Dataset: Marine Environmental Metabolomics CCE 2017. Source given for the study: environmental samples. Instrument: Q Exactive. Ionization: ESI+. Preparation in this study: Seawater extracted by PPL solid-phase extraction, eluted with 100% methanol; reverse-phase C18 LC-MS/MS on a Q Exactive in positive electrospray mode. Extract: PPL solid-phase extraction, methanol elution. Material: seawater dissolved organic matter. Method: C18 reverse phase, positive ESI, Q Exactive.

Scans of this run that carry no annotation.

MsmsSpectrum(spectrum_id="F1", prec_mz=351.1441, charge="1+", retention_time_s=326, peak_list=[(145.1012,0.26),(157.1015,0.28),(159.0809,0.18),(159.1170,0.21),(161.0961,0.18),(171.1170,0.25),(173.0965,0.19),(183.1169,0.17),(185.0963,0.20),(187.1121,0.17),(189.0912,0.18),(199.1120,0.24),(201.0913,0.17),(203.1064,0.20),(213.0914,0.18),(217.1225,0.28),(227.1069,0.28),(229.1216,0.20),(231.1009,0.26),(231.1365,0.18),(241.1225,0.27),(243.1379,0.19),(245.1169,0.35),(259.1319,0.36),(269.1175,0.18),(273.1124,0.32),(287.1278,0.50),(287.1635,0.27),(291.1241,0.25),(305.1381,0.44),(315.1227,0.26),(315.1589,0.29),(319.1249,0.23),(333.1335,0.56),(333.1703,0.38),(351.1447,1.00)])

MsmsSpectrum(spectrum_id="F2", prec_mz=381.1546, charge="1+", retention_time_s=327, peak_list=[(119.0858,0.19),(157.1016,0.23),(159.0806,0.19),(159.1172,0.20),(163.0756,0.22),(171.1171,0.26),(173.0968,0.28),(187.1121,0.31),(199.1117,0.18),(201.0916,0.26),(203.1064,0.19),(211.1120,0.23),(213.1271,0.24),(215.1071,0.33),(229.1223,0.37),(243.1012,0.27),(243.1381,0.29),(257.1169,0.31),(261.1122,0.18),(271.1334,0.39),(275.1282,0.31),(285.1128,0.25),(289.1092,0.19),(289.1442,0.24),(299.1277,0.37),(299.1637,0.20),(303.1242,0.40),(317.1393,0.45),(317.1758,0.19),(331.1206,0.23),(335.1499,0.37),(345.1339,0.37),(345.1711,0.25),(349.1326,0.24),(363.1469,0.65),(381.1554,1.00)])

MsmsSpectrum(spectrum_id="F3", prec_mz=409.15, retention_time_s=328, peak_list=[(189.0913,0.15),(199.1122,0.15),(211.1118,0.14),(213.0925,0.15),(215.1071,0.18),(225.1279,0.16),(229.1222,0.16),(241.1222,0.16),(243.1013,0.17),(243.1380,0.17),(253.1228,0.18),(257.1174,0.22),(271.1323,0.19),(285.1115,0.24),(285.1476,0.19),(287.1267,0.15),(299.1268,0.24),(299.1626,0.15),(303.1220,0.24),(313.1055,0.21),(313.1429,0.17),(317.1377,0.16),(327.1211,0.15),(327.1588,0.18),(331.1171,0.21),(331.1548,0.17),(345.1335,0.27),(345.1695,0.21),(349.1282,0.16),(363.1433,0.25),(373.1218,0.17),(373.1674,0.23),(377.1260,0.21),(391.1308,0.28),(391.1826,0.24),(409.1463,1.00)])

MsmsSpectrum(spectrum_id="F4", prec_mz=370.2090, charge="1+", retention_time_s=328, peak_list=[(89.0599,0.12),(145.0856,0.04),(181.0715,0.04),(185.0955,0.04),(201.0909,0.04),(203.1057,0.05),(208.1196,1.00),(219.1016,0.04),(222.1343,0.04),(229.1219,0.05),(232.1007,0.04),(243.1378,0.04),(246.1164,0.05),(250.1290,0.05),(271.1310,0.05),(275.0905,0.04),(275.1268,0.05),(288.1280,0.04),(289.1066,0.04),(289.1417,0.10),(292.1190,0.06),(293.0999,0.05),(293.1375,0.05),(307.1158,0.06),(307.1519,0.06),(310.1299,0.06),(317.1368,0.08),(320.1130,0.06),(321.0952,0.04),(335.1100,0.07),(335.1474,0.18),(338.1214,0.08),(352.1415,0.06),(353.1214,0.08),(353.1590,0.13),(370.2064,0.98)])

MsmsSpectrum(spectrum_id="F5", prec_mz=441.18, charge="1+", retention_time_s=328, peak_list=[(107.0858,0.35),(123.0806,0.34),(147.0804,0.30),(157.1016,0.30),(161.0963,0.33),(163.0757,0.38),(165.0913,0.32),(173.0963,0.35),(187.1119,0.30),(191.0708,0.37),(201.0915,0.41),(203.1069,0.31),(215.1074,0.35),(227.1072,0.34),(229.1228,0.45),(241.1231,0.37),(243.1004,0.37),(255.1019,0.31),(255.1382,0.30),(257.1171,0.53),(271.1330,0.40),(275.1284,0.31),(285.1122,0.38),(299.1279,0.59),(317.1022,0.34),(317.1385,0.34),(327.1225,0.43),(331.1183,0.41),(345.1346,0.70),(349.1308,0.30),(359.1497,0.37),(363.1452,0.61),(377.1609,0.36),(405.1528,0.41),(423.1707,0.41),(441.1765,1.00)])

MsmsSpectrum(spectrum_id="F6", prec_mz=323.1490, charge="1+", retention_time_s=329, peak_list=[(107.0858,0.21),(119.0858,0.25),(133.1015,0.22),(135.0807,0.21),(143.0859,0.20),(145.1012,0.28),(157.1013,0.25),(159.0811,0.21),(159.1172,0.30),(161.0966,0.21),(171.1166,0.28),(173.0964,0.24),(173.1329,0.23),(175.0751,0.22),(175.1115,0.24),(185.0963,0.23),(187.1120,0.21),(189.0910,0.26),(199.1122,0.23),(203.1060,0.32),(213.1278,0.28),(217.0867,0.25),(217.1225,0.45),(231.1025,0.21),(231.1373,0.45),(241.1224,0.27),(245.1169,0.37),(259.1333,0.58),(263.1294,0.27),(277.1436,0.50),(287.1280,0.40),(287.1637,0.22),(291.1330,0.42),(305.1389,0.66),(305.1753,0.31),(323.1498,1.00)])

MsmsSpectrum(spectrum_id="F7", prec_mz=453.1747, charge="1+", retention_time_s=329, peak_list=[(105.0700,0.53),(107.0855,0.53),(109.0649,0.66),(147.0805,0.55),(171.1170,0.62),(173.0961,0.60),(201.0908,0.58),(213.0911,0.55),(215.1075,0.72),(227.1071,0.55),(241.0868,0.53),(241.1223,0.60),(243.1030,0.61),(255.1019,0.57),(255.1385,0.64),(269.1177,0.55),(271.1329,0.56),(283.0963,0.52),(283.1326,0.71),(287.1286,0.65),(297.1120,0.54),(301.1439,0.55),(311.1279,0.74),(315.1228,0.52),(325.1432,0.52),(329.1387,0.89),(339.1220,0.52),(357.1339,0.82),(371.1499,0.54),(375.1466,0.84),(389.1598,0.90),(403.1441,0.52),(417.1483,0.87),(421.1542,0.69),(435.1634,0.99),(447.3478,1.00)])

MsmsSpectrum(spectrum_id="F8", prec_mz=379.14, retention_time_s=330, peak_list=[(157.1015,0.16),(171.1174,0.15),(173.0965,0.16),(185.0967,0.13),(185.1326,0.13),(199.1121,0.15),(211.1124,0.13),(213.0917,0.15),(213.1273,0.16),(215.1072,0.14),(227.1074,0.18),(227.1429,0.13),(229.1224,0.14),(241.1227,0.17),(243.1381,0.13),(245.1172,0.15),(255.1018,0.12),(255.1380,0.20),(259.1319,0.13),(269.1201,0.12),(269.1532,0.18),(273.1128,0.15),(283.1332,0.12),(287.1284,0.23),(287.1642,0.14),(297.1485,0.22),(301.1074,0.12),(301.1441,0.17),(315.1232,0.20),(315.1594,0.33),(333.1338,0.20),(333.1707,0.19),(343.1553,0.22),(361.1279,0.21),(361.1667,0.35),(379.1378,1.00)])

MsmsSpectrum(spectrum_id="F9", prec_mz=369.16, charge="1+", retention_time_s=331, peak_list=[(109.0651,0.41),(119.0859,0.41),(157.1011,0.45),(159.0807,0.45),(161.0964,0.40),(171.1170,0.43),(173.0960,0.43),(185.0963,0.48),(189.0914,0.50),(199.1118,0.54),(201.0913,0.41),(203.1071,0.56),(213.0911,0.43),(213.1274,0.40),(217.0853,0.42),(217.1226,0.67),(227.1076,0.43),(229.1235,0.40),(231.1014,0.66),(231.1386,0.48),(241.1230,0.42),(245.1173,0.82),(259.0952,0.42),(259.1327,0.65),(273.1126,0.84),(277.1064,0.40),(277.1438,0.45),(287.1277,0.62),(291.1234,0.73),(305.1379,0.99),(309.1338,0.41),(319.1176,0.47),(323.1502,0.59),(333.1333,0.70),(337.1322,0.43),(351.1454,1.00)])

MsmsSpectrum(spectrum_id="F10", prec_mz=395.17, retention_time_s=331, peak_list=[(96.0808,0.86),(97.0840,0.43),(157.1015,0.26),(161.0966,0.29),(171.1167,0.29),(173.0959,0.34),(189.0915,0.26),(199.1120,0.32),(201.0914,0.29),(211.1117,0.30),(215.1075,0.34),(227.1072,0.26),(229.1223,0.42),(243.1013,0.31),(243.1379,0.36),(253.1227,0.32),(257.1174,0.34),(271.1331,0.45),(285.1124,0.29),(285.1486,0.47),(289.1438,0.30),(299.1278,0.39),(303.1234,0.27),(303.1588,0.29),(313.1432,0.52),(317.1392,0.43),(331.1189,0.26),(331.1544,0.64),(335.1501,0.27),(341.1385,0.26),(345.1351,0.28),(349.1656,0.42),(359.1494,0.62),(363.1510,0.37),(377.1615,0.69),(395.1729,1.00)])

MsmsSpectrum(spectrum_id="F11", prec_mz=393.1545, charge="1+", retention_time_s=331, peak_list=[(109.0649,0.12),(117.0549,0.15),(145.1014,0.13),(159.0810,0.12),(173.0956,0.13),(187.1122,0.13),(199.1122,0.13),(213.0917,0.18),(213.1269,0.12),(215.1077,0.13),(225.1283,0.14),(227.1067,0.22),(241.1233,0.21),(243.1382,0.12),(255.1012,0.12),(255.1376,0.19),(269.1175,0.22),(273.1125,0.12),(283.1331,0.25),(285.1484,0.13),(287.1278,0.16),(297.1117,0.13),(301.1437,0.23),(311.1273,0.18),(311.1638,0.14),(315.1231,0.27),(329.1381,0.29),(329.1758,0.21),(333.1356,0.15),(347.1498,0.27),(357.1327,0.20),(357.1688,0.14),(361.1323,0.19),(375.1420,0.40),(375.1873,0.19),(393.1552,1.00)])

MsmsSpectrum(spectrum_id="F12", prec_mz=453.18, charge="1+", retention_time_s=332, peak_list=[(81.0337,0.39),(95.0492,0.24),(105.0701,0.27),(107.0858,0.24),(109.0649,0.27),(127.0394,0.30),(153.0547,0.26),(157.1015,0.24),(171.1172,0.26),(185.0964,0.27),(201.0915,0.24),(211.1124,0.26),(215.1066,0.26),(218.9573,0.46),(227.1081,0.27),(239.1077,0.25),(243.1018,0.28),(255.1019,0.24),(269.1172,0.32),(283.1336,0.29),(297.1479,0.26),(301.1069,0.26),(311.1277,0.29),(325.1446,0.23),(329.1402,0.28),(357.1332,0.41),(361.1653,0.23),(375.1432,0.37),(389.1603,0.35),(393.1561,0.24),(403.1418,0.27),(417.1492,0.27),(421.1562,0.30),(435.1649,0.50),(447.3462,0.37),(453.1799,1.00)])

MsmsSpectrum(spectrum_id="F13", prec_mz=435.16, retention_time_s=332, peak_list=[(93.0703,0.37),(109.0652,0.42),(135.0810,0.40),(147.0811,0.41),(157.1019,0.36),(159.0813,0.35),(173.0971,0.39),(185.0966,0.35),(195.1176,0.34),(211.1129,0.38),(223.1133,0.39),(227.1084,0.42),(241.1237,0.42),(251.1079,0.41),(253.1240,0.36),(269.1198,0.43),(283.1344,0.38),(297.1494,0.44),(311.1293,0.71),(325.1459,0.48),(329.1406,0.52),(339.1254,0.40),(339.1611,0.45),(343.1569,0.42),(353.1402,0.42),(353.1768,0.42),(357.1334,0.53),(371.1475,0.93),(371.1907,0.45),(375.1509,0.43),(389.1594,0.59),(399.1461,0.42),(399.1895,0.58),(403.1417,0.63),(417.1521,1.00),(417.2013,0.41)])

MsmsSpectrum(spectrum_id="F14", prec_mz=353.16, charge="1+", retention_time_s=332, peak_list=[(119.0857,0.29),(133.1013,0.30),(145.1014,0.37),(157.1014,0.36),(159.0806,0.30),(159.1173,0.40),(161.0963,0.36),(173.0964,0.52),(187.1121,0.47),(189.0910,0.38),(201.0913,0.37),(201.1280,0.39),(203.1069,0.34),(205.0854,0.29),(205.1221,0.32),(215.1072,0.42),(217.1218,0.28),(229.1227,0.61),(233.1175,0.39),(243.1014,0.30),(243.1385,0.58),(247.0956,0.29),(247.1320,0.37),(257.1174,0.41),(261.1113,0.33),(261.1479,0.35),(271.1328,0.61),(275.1283,0.56),(289.1435,0.83),(293.1396,0.33),(307.1540,0.56),(317.1391,0.73),(321.1383,0.31),(335.1129,0.29),(335.1499,0.88),(353.1601,1.00)])

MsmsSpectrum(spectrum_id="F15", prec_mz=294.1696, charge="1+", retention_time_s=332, peak_list=[(80.0498,0.47),(93.0700,0.08),(94.0653,0.09),(95.0857,0.56),(99.0809,0.07),(105.0702,0.09),(106.0652,0.07),(119.0856,0.12),(134.0601,0.33),(140.0711,0.16),(145.1013,0.22),(146.0968,0.09),(157.1015,0.08),(166.0863,0.14),(173.0968,0.15),(174.0915,0.07),(174.1268,0.13),(177.0918,0.11),(178.0868,0.07),(188.1084,0.08),(191.1074,0.11),(201.0910,0.07),(202.0869,0.10),(202.1226,0.42),(205.1229,0.15),(206.1175,0.10),(217.1227,0.09),(230.1198,0.15),(234.1128,0.17),(234.1487,0.18),(248.1304,0.14),(262.1087,0.20),(262.1439,0.35),(276.1251,0.20),(276.1605,0.11),(294.1702,1.00)])

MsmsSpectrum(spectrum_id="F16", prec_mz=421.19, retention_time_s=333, peak_list=[(109.0647,0.29),(157.1009,0.29),(173.0956,0.29),(199.1123,0.35),(211.1126,0.40),(213.0916,0.32),(213.1269,0.29),(215.1071,0.33),(227.1077,0.42),(241.1233,0.43),(255.1021,0.44),(257.1168,0.29),(269.1165,0.41),(283.1323,0.32),(297.1106,0.38),(297.1462,0.40),(311.1265,0.35),(311.1626,0.33),(315.1205,0.30),(315.1581,0.33),(329.1398,0.30),(329.1745,0.28),(339.1587,0.46),(343.1196,0.45),(343.1566,0.30),(357.1340,0.43),(357.1718,0.63),(375.1403,0.38),(375.1845,0.33),(377.1191,0.43),(385.1678,0.48),(389.1221,0.48),(389.1727,0.37),(403.1355,0.48),(403.1834,0.75),(421.1884,1.00)])

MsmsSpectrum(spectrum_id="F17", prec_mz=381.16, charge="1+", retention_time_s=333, peak_list=[(145.1015,0.20),(157.1016,0.23),(159.1175,0.20),(171.1176,0.24),(173.0962,0.23),(187.1117,0.24),(189.0910,0.20),(197.0968,0.20),(201.0914,0.21),(201.1276,0.20),(211.1121,0.23),(215.1073,0.33),(229.0867,0.20),(229.1225,0.34),(243.1015,0.29),(243.1384,0.27),(257.1174,0.37),(257.1541,0.19),(271.1329,0.33),(275.1285,0.31),(285.1122,0.30),(289.1441,0.28),(299.1278,0.27),(299.1641,0.25),(303.1227,0.31),(317.1389,0.48),(317.1750,0.22),(321.1353,0.20),(331.1189,0.20),(335.1497,0.39),(345.1335,0.30),(345.1711,0.31),(349.1339,0.31),(363.1448,0.50),(363.1834,0.24),(381.1543,1.00)])

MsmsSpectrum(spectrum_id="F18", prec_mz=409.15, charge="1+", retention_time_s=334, peak_list=[(119.0855,0.13),(147.0804,0.13),(173.0961,0.17),(183.1169,0.14),(211.1126,0.16),(215.1071,0.18),(225.1278,0.13),(227.1072,0.16),(229.1226,0.16),(239.1083,0.13),(241.1225,0.15),(253.1238,0.16),(257.1179,0.21),(267.1382,0.15),(271.1310,0.14),(285.1100,0.17),(285.1458,0.19),(299.1252,0.17),(303.1200,0.16),(313.1048,0.14),(313.1412,0.15),(317.1369,0.16),(327.1205,0.15),(327.1573,0.22),(331.1158,0.20),(331.1528,0.13),(345.1319,0.23),(345.1682,0.22),(349.1263,0.14),(359.1119,0.13),(363.1432,0.17),(373.1629,0.22),(377.1226,0.18),(391.1327,0.31),(391.1753,0.20),(409.1448,1.00)])

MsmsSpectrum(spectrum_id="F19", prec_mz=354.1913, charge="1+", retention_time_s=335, peak_list=[(80.0497,0.18),(88.0394,0.34),(95.0856,0.26),(102.0552,0.06),(119.0859,0.09),(133.1014,0.06),(140.0705,0.10),(145.1013,0.08),(155.1070,0.07),(157.1015,0.08),(161.0963,0.10),(166.0866,0.11),(173.0966,0.07),(175.1119,0.15),(177.0915,0.06),(191.1069,0.06),(202.1228,0.18),(203.1069,0.15),(205.1226,0.10),(207.1390,0.07),(230.1171,0.11),(234.1494,0.14),(262.1099,0.06),(262.1447,0.22),(276.1266,0.06),(290.1395,0.06),(294.1354,0.06),(294.1696,0.76),(308.1523,0.06),(319.1550,0.11),(322.1296,0.12),(322.1654,0.11),(336.1480,0.08),(337.1280,0.07),(337.1656,0.11),(354.1926,1.00)])

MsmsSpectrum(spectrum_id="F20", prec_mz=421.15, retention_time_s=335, peak_list=[(159.0808,0.07),(169.1013,0.08),(173.0959,0.09),(183.1173,0.07),(199.1120,0.07),(215.1076,0.07),(227.1075,0.10),(229.1229,0.07),(241.1219,0.09),(255.1003,0.08),(255.1386,0.10),(265.1224,0.08),(269.1178,0.09),(269.1531,0.08),(283.1333,0.09),(293.1533,0.08),(297.1121,0.09),(297.1487,0.12),(311.1277,0.09),(311.1638,0.10),(315.1588,0.08),(325.1432,0.09),(329.1394,0.09),(339.1599,0.11),(343.1173,0.09),(343.1589,0.09),(357.1342,0.10),(357.1709,0.19),(375.1391,0.09),(375.1808,0.07),(385.1662,0.12),(389.1247,0.08),(389.1678,0.10),(403.1379,0.11),(403.1811,0.18),(421.1483,1.00)])

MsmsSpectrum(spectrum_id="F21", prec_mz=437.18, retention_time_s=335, peak_list=[(107.0855,0.45),(119.0858,0.38),(135.0804,0.42),(173.0963,0.43),(199.1124,0.37),(203.1070,0.37),(211.1122,0.40),(225.0918,0.38),(225.1274,0.40),(227.1068,0.43),(229.1229,0.39),(239.1075,0.42),(253.1228,0.57),(267.1382,0.50),(271.1328,0.38),(285.1487,0.51),(295.1329,0.46),(299.1281,0.61),(309.1480,0.39),(313.1070,0.45),(313.1430,0.53),(327.1234,0.48),(327.1565,0.51),(341.1386,0.66),(345.1356,0.37),(355.1572,0.54),(359.1120,0.37),(359.1507,0.67),(373.1295,0.39),(373.1699,0.77),(377.1637,0.52),(391.1811,0.45),(401.1623,0.61),(405.1119,0.59),(405.1641,0.46),(419.1761,1.00)])

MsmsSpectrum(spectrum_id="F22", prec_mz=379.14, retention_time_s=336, peak_list=[(119.0858,0.12),(157.1018,0.13),(159.1169,0.12),(171.1170,0.16),(173.0960,0.14),(185.0964,0.15),(199.1124,0.17),(203.1071,0.14),(213.0917,0.19),(213.1270,0.16),(215.1071,0.14),(227.1076,0.20),(241.1229,0.15),(245.1160,0.14),(255.1022,0.14),(255.1386,0.21),(269.1176,0.16),(269.1509,0.15),(273.1132,0.15),(273.1471,0.15),(283.1328,0.12),(287.1290,0.21),(287.1645,0.16),(297.1487,0.20),(301.1085,0.12),(301.1435,0.20),(315.1231,0.19),(315.1590,0.28),(319.1577,0.15),(333.1329,0.22),(333.1715,0.21),(343.1551,0.31),(347.1614,0.12),(361.1285,0.26),(361.1669,0.39),(379.1381,1.00)])

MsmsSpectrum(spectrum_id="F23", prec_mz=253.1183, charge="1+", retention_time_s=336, peak_list=[(133.0760,0.03),(134.0840,0.01),(145.0760,0.01),(147.0555,0.03),(161.0712,0.31),(189.0663,0.06),(193.0979,0.10),(194.1052,0.08),(221.0926,0.19),(253.1185,1.00)])

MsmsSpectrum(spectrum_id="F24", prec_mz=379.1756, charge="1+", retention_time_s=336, peak_list=[(109.0649,0.22),(157.1014,0.30),(171.1172,0.27),(183.1172,0.24),(185.0961,0.25),(199.1125,0.24),(213.0914,0.26),(213.1272,0.22),(215.1075,0.26),(227.1075,0.30),(229.1220,0.23),(241.1220,0.37),(245.1167,0.24),(255.1022,0.25),(255.1382,0.39),(259.1310,0.22),(269.1176,0.24),(269.1534,0.34),(273.1117,0.24),(283.1326,0.28),(287.1286,0.28),(297.1483,0.40),(301.1069,0.28),(301.1437,0.29),(315.1231,0.39),(315.1587,0.53),(319.1538,0.22),(333.1334,0.41),(333.1705,0.35),(343.1179,0.22),(343.1553,0.51),(347.1172,0.23),(347.1606,0.26),(361.1282,0.44),(361.1660,0.71),(379.1787,1.00)])

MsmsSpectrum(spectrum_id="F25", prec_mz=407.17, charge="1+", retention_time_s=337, peak_list=[(105.0700,0.12),(109.0648,0.13),(157.1016,0.12),(169.1015,0.12),(171.1169,0.15),(197.0965,0.12),(199.1123,0.13),(209.1327,0.13),(213.0913,0.13),(213.1270,0.14),(215.1073,0.12),(223.1129,0.13),(225.1290,0.13),(227.1070,0.13),(241.1222,0.17),(255.1007,0.13),(255.1371,0.17),(269.1182,0.19),(269.1527,0.16),(283.1326,0.20),(297.1125,0.13),(297.1487,0.21),(301.1439,0.16),(311.1275,0.20),(315.1283,0.17),(315.1590,0.16),(325.1442,0.20),(329.1403,0.21),(343.1552,0.30),(347.1545,0.21),(361.1669,0.20),(371.1474,0.23),(375.1516,0.21),(389.1596,0.34),(389.1997,0.12),(407.1717,1.00)])

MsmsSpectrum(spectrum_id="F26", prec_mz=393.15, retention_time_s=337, peak_list=[(119.0857,0.13),(157.1016,0.15),(159.0804,0.13),(197.1330,0.11),(199.1122,0.12),(211.1124,0.11),(213.1266,0.12),(225.1284,0.12),(227.1070,0.16),(237.1279,0.12),(241.1224,0.21),(245.1178,0.11),(255.1019,0.12),(255.1379,0.18),(259.1324,0.11),(269.1183,0.20),(269.1503,0.11),(271.1325,0.11),(283.1329,0.19),(287.1282,0.18),(297.1122,0.13),(301.1435,0.22),(311.1277,0.15),(311.1636,0.13),(315.1234,0.20),(315.1603,0.11),(329.1388,0.26),(329.1753,0.16),(333.1351,0.16),(347.1501,0.23),(357.1334,0.18),(357.1666,0.12),(361.1330,0.17),(375.1415,0.34),(375.1912,0.19),(393.1541,1.00)])

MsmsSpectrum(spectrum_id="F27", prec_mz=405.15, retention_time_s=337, peak_list=[(75.0443,0.09),(95.0494,0.06),(119.0857,0.07),(131.0860,0.06),(171.1171,0.08),(173.0962,0.06),(209.1336,0.06),(211.1121,0.07),(211.1486,0.06),(213.1277,0.06),(215.1078,0.07),(225.0915,0.06),(225.1276,0.10),(239.1058,0.08),(253.1223,0.10),(267.1025,0.06),(271.1331,0.07),(281.1176,0.08),(295.1327,0.09),(295.1701,0.06),(299.1272,0.08),(313.1443,0.11),(323.1283,0.09),(323.1645,0.07),(327.1248,0.09),(341.1431,0.14),(341.1725,0.12),(345.1366,0.07),(355.1246,0.08),(359.1495,0.15),(369.1346,0.07),(369.1714,0.07),(373.1348,0.09),(387.1409,0.19),(387.1844,0.08),(405.1546,1.00)])

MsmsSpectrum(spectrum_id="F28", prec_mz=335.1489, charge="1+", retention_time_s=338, peak_list=[(109.0652,0.14),(119.0859,0.17),(133.1014,0.14),(143.0856,0.14),(145.1016,0.16),(157.1016,0.24),(159.0808,0.16),(159.1170,0.22),(171.1173,0.21),(173.0965,0.22),(183.1170,0.23),(185.1327,0.17),(187.1121,0.22),(189.0914,0.15),(197.1332,0.14),(201.0911,0.15),(201.1279,0.25),(211.1119,0.21),(213.1278,0.13),(215.1064,0.25),(225.1289,0.22),(229.1223,0.34),(243.1006,0.15),(243.1381,0.31),(253.1222,0.15),(257.1182,0.26),(261.1477,0.15),(271.1335,0.36),(271.1691,0.19),(275.1290,0.28),(289.1441,0.48),(299.1281,0.22),(303.1306,0.16),(317.1395,0.48),(317.1761,0.28),(335.1498,1.00)])

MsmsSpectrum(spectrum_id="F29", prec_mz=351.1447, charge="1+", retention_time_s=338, peak_list=[(145.1012,0.20),(157.1017,0.24),(161.0964,0.20),(171.1176,0.26),(173.0966,0.18),(175.1120,0.18),(185.0963,0.25),(185.1326,0.19),(189.0910,0.20),(199.1118,0.30),(201.1275,0.21),(203.1072,0.29),(213.0909,0.21),(213.1277,0.19),(217.1224,0.27),(227.1069,0.35),(231.1014,0.26),(231.1374,0.20),(241.1223,0.31),(243.1381,0.18),(245.1165,0.36),(255.1014,0.18),(259.1336,0.42),(269.1193,0.19),(269.1524,0.19),(273.1125,0.35),(287.1280,0.47),(287.1644,0.26),(291.1246,0.21),(305.1386,0.45),(315.1228,0.30),(315.1591,0.30),(319.1226,0.19),(333.1343,0.53),(333.1709,0.38),(351.1443,1.00)])

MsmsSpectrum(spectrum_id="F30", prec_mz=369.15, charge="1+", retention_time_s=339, peak_list=[(109.0649,0.35),(145.1014,0.39),(149.0963,0.40),(157.1013,0.46),(159.1171,0.54),(161.0963,0.36),(173.0961,0.45),(175.1115,0.36),(185.0964,0.39),(187.1117,0.36),(199.1120,0.38),(201.0902,0.37),(201.1283,0.37),(203.1065,0.60),(213.0918,0.50),(217.0868,0.39),(217.1224,0.60),(227.1073,0.36),(231.1021,0.61),(231.1376,0.40),(245.1179,0.73),(259.0960,0.35),(259.1327,0.65),(263.1273,0.36),(273.1125,0.71),(277.1437,0.46),(287.1276,0.76),(291.1228,0.68),(305.1382,0.78),(309.1343,0.38),(319.1181,0.46),(323.1504,0.39),(333.1328,0.78),(333.1714,0.35),(351.1443,1.00),(369.1499,0.63)])

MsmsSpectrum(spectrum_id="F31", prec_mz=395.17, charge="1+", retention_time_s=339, peak_list=[(157.1015,0.33),(163.0758,0.25),(183.1173,0.25),(185.0965,0.28),(189.0913,0.30),(197.0965,0.27),(199.1117,0.30),(201.0917,0.29),(201.1279,0.28),(211.1116,0.28),(215.1078,0.33),(225.1277,0.31),(227.1080,0.26),(229.1223,0.37),(243.1020,0.33),(243.1383,0.42),(253.1230,0.26),(257.1173,0.37),(261.1109,0.29),(271.1327,0.51),(285.1484,0.42),(289.1438,0.37),(299.1284,0.35),(303.1238,0.27),(303.1594,0.31),(313.1430,0.51),(317.1021,0.27),(317.1392,0.51),(331.1546,0.69),(335.1507,0.29),(345.1364,0.30),(349.1665,0.36),(359.1497,0.63),(363.1509,0.33),(377.1609,0.73),(395.1721,1.00)])

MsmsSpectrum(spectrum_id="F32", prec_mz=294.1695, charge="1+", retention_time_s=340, peak_list=[(80.0497,0.45),(88.0395,0.10),(94.0653,0.09),(95.0856,0.37),(115.0392,0.10),(119.0859,0.13),(133.1009,0.06),(140.0706,0.14),(145.1013,0.13),(146.0962,0.07),(155.1067,0.07),(157.1014,0.06),(166.0866,0.14),(173.0963,0.12),(174.0907,0.07),(174.1273,0.12),(177.0907,0.09),(188.1060,0.08),(191.1073,0.07),(201.0914,0.07),(202.1227,0.30),(205.1228,0.16),(206.1171,0.08),(220.1342,0.06),(224.0199,0.05),(230.1182,0.13),(233.1176,0.07),(234.1129,0.12),(234.1486,0.22),(248.1304,0.08),(262.0709,0.06),(262.1086,0.06),(262.1437,0.22),(276.1248,0.12),(276.1609,0.07),(294.1701,1.00)])

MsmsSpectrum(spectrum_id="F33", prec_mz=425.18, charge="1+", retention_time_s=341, peak_list=[(95.0492,0.51),(189.0908,0.50),(199.1126,0.52),(203.1051,0.54),(213.0909,0.64),(213.1268,0.57),(215.1068,0.74),(227.1068,0.82),(241.0860,0.57),(241.1231,0.83),(243.1015,0.69),(255.1025,0.56),(255.1377,0.62),(259.0955,0.50),(259.1328,0.52),(269.1174,0.68),(271.0967,0.51),(273.1124,0.67),(283.1328,0.56),(287.0920,0.55),(287.1277,0.81),(301.1077,0.56),(301.1433,0.98),(311.1288,0.55),(315.1226,0.66),(315.1589,0.56),(329.1389,0.97),(333.1347,0.53),(343.1552,0.70),(347.1131,0.51),(347.1504,1.00),(361.1256,0.57),(361.1679,0.75),(375.1476,0.49),(389.1612,0.81),(407.1762,0.84)])

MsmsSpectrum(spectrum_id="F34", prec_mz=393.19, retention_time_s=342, peak_list=[(107.0859,0.29),(157.1015,0.37),(159.0813,0.30),(171.1169,0.30),(173.0965,0.36),(185.1322,0.35),(189.0910,0.35),(199.1118,0.32),(209.1327,0.30),(211.1121,0.39),(213.0922,0.31),(213.1277,0.31),(227.1072,0.37),(229.1215,0.30),(241.1227,0.51),(255.1006,0.38),(255.1380,0.55),(259.1319,0.33),(269.1175,0.51),(273.1133,0.29),(283.1331,0.51),(287.1277,0.67),(297.1119,0.32),(301.1440,0.51),(311.1271,0.36),(311.1639,0.45),(315.1229,0.59),(329.1388,0.80),(329.1751,0.39),(333.1328,0.33),(347.1498,0.53),(357.1339,0.57),(357.1710,0.33),(361.1353,0.57),(375.1412,1.00),(375.1895,0.41)])

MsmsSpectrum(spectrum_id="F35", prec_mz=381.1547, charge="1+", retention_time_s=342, peak_list=[(119.0855,0.24),(157.1016,0.20),(159.0805,0.20),(159.1172,0.21),(171.1173,0.26),(173.0963,0.27),(183.1165,0.22),(187.1119,0.25),(199.1120,0.23),(201.0916,0.21),(201.1273,0.21),(215.1068,0.29),(217.1225,0.22),(229.1224,0.43),(239.1077,0.20),(243.1017,0.27),(243.1385,0.28),(257.1170,0.37),(261.1122,0.22),(271.0989,0.25),(271.1331,0.31),(275.1284,0.35),(285.1123,0.35),(289.1434,0.30),(299.1279,0.42),(299.1641,0.23),(303.1227,0.48),(317.1388,0.56),(317.1744,0.22),(335.1492,0.38),(345.1332,0.27),(345.1712,0.26),(349.1317,0.29),(363.1411,0.42),(363.1859,0.29),(381.1545,1.00)])

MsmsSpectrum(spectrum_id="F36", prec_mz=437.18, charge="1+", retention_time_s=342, peak_list=[(107.0857,0.49),(109.0649,0.43),(119.0852,0.49),(135.0807,0.43),(147.0807,0.43),(173.0958,0.47),(183.1161,0.49),(211.1127,0.51),(215.1071,0.44),(225.0924,0.46),(227.1068,0.48),(239.1075,0.50),(241.1240,0.46),(253.1222,0.51),(255.1018,0.41),(267.1010,0.45),(267.1385,0.47),(271.0976,0.43),(285.1154,0.47),(285.1487,0.41),(287.1278,0.44),(295.1325,0.62),(299.1283,0.47),(309.1477,0.42),(313.1066,0.44),(313.1436,0.70),(317.1385,0.48),(327.1585,0.50),(341.1399,0.50),(345.1334,0.55),(355.1548,0.64),(359.1506,0.63),(373.1699,0.61),(401.1582,0.63),(405.1637,0.67),(419.1729,1.00)])

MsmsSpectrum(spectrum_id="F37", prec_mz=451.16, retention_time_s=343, peak_list=[(83.0491,0.07),(95.0490,0.08),(107.0852,0.08),(135.0802,0.08),(157.1010,0.08),(159.0801,0.08),(185.0953,0.08),(211.1109,0.08),(215.1063,0.09),(253.1215,0.08),(257.1165,0.08),(267.1364,0.09),(281.1156,0.09),(281.1517,0.09),(299.1266,0.07),(309.1467,0.09),(313.1048,0.08),(313.1419,0.08),(327.1218,0.08),(327.1574,0.10),(341.1371,0.09),(341.1743,0.08),(355.1154,0.09),(359.1493,0.08),(369.1723,0.10),(373.1242,0.13),(373.1652,0.11),(387.1362,0.11),(387.1792,0.09),(405.1540,0.09),(415.1801,0.12),(419.1266,0.11),(433.1390,0.16),(433.1905,0.08),(447.3458,0.12),(451.1554,1.00)])

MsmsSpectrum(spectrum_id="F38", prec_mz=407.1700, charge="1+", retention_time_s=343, peak_list=[(145.1013,0.12),(157.1016,0.12),(159.0806,0.11),(163.0758,0.11),(171.1170,0.13),(173.0962,0.11),(185.0960,0.11),(199.1122,0.13),(211.1123,0.11),(213.1275,0.11),(223.1128,0.11),(227.1079,0.12),(241.1221,0.18),(255.1022,0.12),(255.1383,0.18),(269.1176,0.16),(269.1521,0.10),(283.1327,0.18),(287.1285,0.12),(297.1124,0.13),(297.1482,0.20),(301.1435,0.18),(311.1274,0.17),(315.1588,0.12),(325.1437,0.17),(325.1799,0.11),(329.1390,0.21),(343.1550,0.27),(347.1507,0.14),(353.1378,0.11),(361.1664,0.21),(371.1483,0.18),(371.1929,0.10),(375.1517,0.14),(389.1607,0.36),(407.1702,1.00)])

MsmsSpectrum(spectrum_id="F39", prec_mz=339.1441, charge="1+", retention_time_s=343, peak_list=[(119.0856,0.28),(123.0806,0.29),(133.1011,0.34),(145.1013,0.34),(157.1017,0.25),(159.0807,0.29),(159.1171,0.34),(161.0963,0.35),(171.1167,0.32),(173.0963,0.36),(177.0910,0.25),(187.1124,0.35),(191.1069,0.35),(201.0911,0.37),(201.1280,0.29),(205.1223,0.25),(215.1071,0.50),(217.1223,0.26),(219.1012,0.41),(229.1220,0.34),(233.1173,0.46),(243.1016,0.40),(247.0959,0.32),(247.1334,0.31),(257.1175,0.32),(261.1117,0.50),(275.1280,0.62),(279.1213,0.34),(289.1073,0.27),(293.1378,0.51),(303.1221,0.33),(303.1585,0.45),(307.1165,0.34),(321.1335,0.57),(321.1705,0.43),(339.1425,1.00)])

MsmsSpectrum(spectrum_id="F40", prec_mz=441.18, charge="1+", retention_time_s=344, peak_list=[(83.0494,0.49),(157.1012,0.49),(159.0809,0.53),(161.0964,0.50),(173.0963,0.58),(175.0756,0.57),(177.0909,0.68),(187.1118,0.53),(199.1120,0.51),(211.1120,0.53),(213.1269,0.50),(215.1066,0.75),(217.1221,0.59),(229.0863,0.51),(229.1221,0.62),(231.1023,0.51),(239.1064,0.51),(241.1223,0.53),(243.1017,0.61),(257.1180,0.67),(267.1010,0.57),(271.0972,0.67),(285.1118,1.00),(285.1481,0.52),(289.1073,0.54),(299.1277,0.75),(303.1231,0.68),(313.1066,0.69),(317.1379,0.72),(331.1539,0.49),(345.1346,0.87),(359.1496,0.66),(363.1454,0.91),(377.1625,0.75),(405.1518,0.75),(423.1673,0.85)])
